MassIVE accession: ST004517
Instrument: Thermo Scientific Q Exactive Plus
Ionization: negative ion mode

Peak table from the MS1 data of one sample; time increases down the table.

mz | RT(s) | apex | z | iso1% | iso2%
163.061 | 55 | 3.1e5 | - | - | -
359.157 | 55 | 2.5e5 | - | - | -
330.076 | 55 | 1.8e5 | - | - | -
187.109 | 55 | 1.3e5 | - | - | -
304.098 | 55 | 1.2e5 | - | - | -
274.141 | 55 | 1.1e5 | - | - | -
177.925 | 56 | 9.8e5 | - | - | -
155.943 | 56 | 7.6e5 | - | - | -
302.136 | 56 | 5.4e5 | - | - | -
311.930 | 56 | 3.6e5 | - | - | -
374.157 | 56 | 1.9e5 | - | - | -
309.110 | 56 | 1.7e5 | - | - | -
392.067 | 56 | 1.6e5 | - | - | -
562.177 | 56 | 1.5e5 | - | - | -
133.051 | 56 | 1.5e5 | - | - | -
413.988 | 56 | 1.3e5 | - | - | -
392.032 | 56 | 9.8e4 | - | - | -
335.019 | 57 | 6.1e5 | - | - | -
213.958 | 57 | 4.9e5 | - | - | -
176.003 | 57 | 4.8e5 | - | - | -
360.142 | 57 | 3.7e5 | - | - | -
235.051 | 57 | 3.2e5 | - | - | -
115.004 | 57 | 3.0e5 | - | - | -
346.162 | 57 | 2.6e5 | - | - | -
213.125 | 57 | 2.3e5 | - | - | -
99.009 | 57 | 2.1e5 | - | - | -
159.066 | 57 | 1.6e5 | - | - | -
242.013 | 57 | 1.2e5 | - | - | -
336.103 | 57 | 1.1e5 | - | - | -
472.204 | 57 | 1.1e5 | - | - | -
295.094 | 58 | 5.0e5 | 1 | 19 | -
332.146 | 58 | 4.0e5 | - | - | -
354.077 | 58 | 3.8e5 | 1 | 36 | -
288.121 | 58 | 3.1e5 | - | - | -
236.969 | 58 | 1.7e5 | - | - | -
241.083 | 58 | 1.7e5 | - | - | -
263.071 | 58 | 1.6e5 | - | - | -
345.178 | 58 | 1.0e5 | - | - | -
274.865 | 58 | 9.3e4 | - | - | -
287.089 | 58 | 2.7e5 | - | - | -
